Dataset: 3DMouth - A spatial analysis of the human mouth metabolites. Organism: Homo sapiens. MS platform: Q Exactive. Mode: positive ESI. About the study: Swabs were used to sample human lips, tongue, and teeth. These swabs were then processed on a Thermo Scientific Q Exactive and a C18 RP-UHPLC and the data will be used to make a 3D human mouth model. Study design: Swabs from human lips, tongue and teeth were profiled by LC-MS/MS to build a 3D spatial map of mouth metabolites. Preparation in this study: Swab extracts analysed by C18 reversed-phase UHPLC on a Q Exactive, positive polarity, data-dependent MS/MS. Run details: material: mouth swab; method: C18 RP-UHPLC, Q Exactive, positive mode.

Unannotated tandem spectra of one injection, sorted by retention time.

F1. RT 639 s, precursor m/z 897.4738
103.076		1.000
147.103		0.182
309.278		0.109
89.060		0.101
104.080		0.067
95.017		0.063
133.088		0.059
91.058		0.055
225.046		0.050
147.047		0.048
87.045		0.039
117.091		0.035
299.063		0.033
167.057		0.026
195.053		0.026
227.025		0.025
191.076		0.025
145.070		0.022
407.233		0.020
583.340		0.019
539.312		0.017
181.073		0.016

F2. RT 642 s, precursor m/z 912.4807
103.076		1.000
147.101		0.177
89.060		0.106
95.017		0.070
133.088		0.066
147.049		0.065
91.058		0.048
225.043		0.042
87.045		0.041
167.057		0.037
117.093		0.031
104.080		0.031
299.067		0.030
407.232		0.030
495.285		0.028
447.355		0.027
195.053		0.026
359.034		0.026
227.025		0.025
285.012		0.024
451.255		0.024
115.077		0.012

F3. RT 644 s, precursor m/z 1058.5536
103.076		1.000
147.101		0.181
89.061		0.076
104.080		0.059
225.043		0.044
147.049		0.041
91.059		0.040
133.088		0.039
95.017		0.038
299.066		0.036
87.045		0.035
447.355		0.027
167.057		0.025
227.025		0.024
117.092		0.015
195.052		0.013
451.256		0.013
359.033		0.013
107.053		0.013
181.072		0.013
237.082		0.013
1003.835		0.011

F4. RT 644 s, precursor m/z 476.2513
200.240		1.000
155.070		0.726
433.206		0.629
201.241		0.285
173.081		0.214
434.212		0.181
217.110		0.168
111.045		0.037
389.184		0.037
129.056		0.033
91.923		0.032
156.075		0.031
130.160		0.030
358.333		0.029
83.050		0.026

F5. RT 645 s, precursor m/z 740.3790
103.076		1.000
309.278		0.692
281.247		0.630
89.060		0.227
147.101		0.174
133.088		0.144
310.288		0.141
282.255		0.110
225.046		0.103
283.267		0.095
87.045		0.085
83.087		0.082
147.049		0.082
447.353		0.076
81.071		0.075
301.217		0.065
95.086		0.046
91.059		0.043
95.017		0.042
104.080		0.041
177.114		0.040
226.954		0.034

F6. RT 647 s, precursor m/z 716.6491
281.247		1.000
309.278		0.863
103.077		0.633
89.060		0.381
133.087		0.199
83.087		0.092
95.087		0.092
282.256		0.090
90.978		0.086
283.265		0.084
310.287		0.070
87.045		0.070
81.071		0.053
288.287		0.049
147.049		0.046
181.826		0.045
182.835		0.043

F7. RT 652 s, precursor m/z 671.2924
671.287		1.000
103.077		0.101
89.061		0.063
133.087		0.024
649.873		0.024
309.281		0.021
256.304		0.020
87.045		0.019
91.861		0.015

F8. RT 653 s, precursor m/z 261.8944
155.072		1.000
114.092		0.404
149.023		0.390
155.977		0.337
233.904		0.283
173.083		0.246
116.973		0.211
239.894		0.209
158.119		0.176
156.075		0.115
256.892		0.113
111.045		0.112
235.898		0.111
237.895		0.103
228.898		0.099
83.050		0.094
238.952		0.090
258.892		0.083
238.879		0.080
211.897		0.078
251.913		0.075
129.055		0.069

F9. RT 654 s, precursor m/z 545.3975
200.237		1.000
270.315		0.368
201.241		0.157
271.318		0.085
200.211		0.028
116.145		0.023

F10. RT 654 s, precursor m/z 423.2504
189.005		1.000
377.219		0.874
359.208		0.823
174.990		0.593
177.006		0.538
173.013		0.353
116.973		0.349
203.024		0.342
395.237		0.326
379.222		0.284
361.211		0.278
191.024		0.257
158.997		0.251
341.203		0.234
237.117		0.130
191.004		0.129
360.218		0.128
378.227		0.127
195.070		0.126
116.986		0.123
167.038		0.120
397.230		0.120

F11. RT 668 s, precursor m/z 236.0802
213.922		1.000
236.080		0.848
155.070		0.598
201.925		0.292
203.941		0.285
231.937		0.251
163.027		0.248
214.085		0.206
183.912		0.193
219.933		0.155
84.961		0.106
193.100		0.096
214.926		0.088
172.979		0.084
113.965		0.078
111.045		0.077
173.083		0.077
156.075		0.073
181.040		0.069
83.051		0.068
155.977		0.065
218.114		0.063

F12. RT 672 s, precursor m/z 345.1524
345.152		1.000
155.072		0.314
173.083		0.116
253.883		0.078
308.814		0.072
117.970		0.064
211.043		0.062
120.982		0.060
208.886		0.060

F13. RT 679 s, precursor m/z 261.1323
155.070		1.000
261.132		0.473
173.081		0.388
237.908		0.333
149.023		0.326
224.898		0.232
256.890		0.177
111.045		0.154
84.961		0.141
156.076		0.128
255.923		0.120
131.976		0.113
113.965		0.100
226.896		0.092
83.050		0.088
155.976		0.080
129.056		0.080
228.894		0.079
127.077		0.049
150.028		0.048
238.879		0.043
256.854		0.041

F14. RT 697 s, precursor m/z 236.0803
213.922		1.000
203.938		0.296
201.922		0.269
231.933		0.204
155.070		0.192
236.080		0.188
219.933		0.159
183.912		0.147
173.081		0.085
163.028		0.084
214.927		0.077
169.935		0.061
111.046		0.056
218.114		0.049
174.086		0.046
217.109		0.045
193.099		0.041
185.930		0.026
101.061		0.024
214.088		0.023
90.978		0.022
156.075		0.021

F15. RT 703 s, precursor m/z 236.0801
213.922		1.000
201.922		0.333
203.938		0.309
236.081		0.193
231.933		0.188
155.070		0.188
183.912		0.178
219.933		0.168
173.081		0.111
214.922		0.091
163.030		0.067
214.089		0.065
193.100		0.062
169.935		0.057
185.930		0.050
90.978		0.048
84.961		0.042
218.113		0.039
129.056		0.037
101.061		0.022
156.075		0.021
155.976		0.021

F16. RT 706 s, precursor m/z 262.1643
155.072		1.000
173.083		0.385
149.025		0.370
156.076		0.307
84.961		0.193
111.045		0.171
253.884		0.130
215.904		0.105
129.056		0.104
226.896		0.096
256.890		0.081
217.109		0.075
83.050		0.075
238.915		0.071
97.963		0.068
113.965		0.061
102.972		0.061
88.049		0.051

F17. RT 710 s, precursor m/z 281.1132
219.076		1.000
237.087		0.400
107.072		0.365
89.061		0.334
193.100		0.239
175.052		0.167
231.903		0.156
147.057		0.152
253.882		0.084
220.082		0.078
259.896		0.076
149.072		0.062
208.885		0.054
226.896		0.052
241.886		0.051
236.880		0.048
200.203		0.043
193.063		0.043
84.961		0.042
108.075		0.037
248.088		0.034
194.102		0.033

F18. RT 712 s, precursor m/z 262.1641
155.070		1.000
173.083		0.363
149.025		0.298
156.075		0.247
111.045		0.126
116.054		0.123
253.884		0.102
84.961		0.095
129.056		0.090
174.085		0.088
89.061		0.068
238.878		0.062
101.060		0.059
98.000		0.053
104.104		0.052

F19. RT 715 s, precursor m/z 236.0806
213.922		1.000
201.923		0.324
203.938		0.290
236.080		0.233
231.933		0.186
155.070		0.183
219.937		0.155
183.915		0.154
173.081		0.135
111.045		0.076
214.926		0.069
214.089		0.065
218.114		0.061
169.935		0.061
185.930		0.057
193.100		0.055
163.030		0.053
156.075		0.030
174.086		0.028
101.061		0.027
183.897		0.026
181.064		0.025
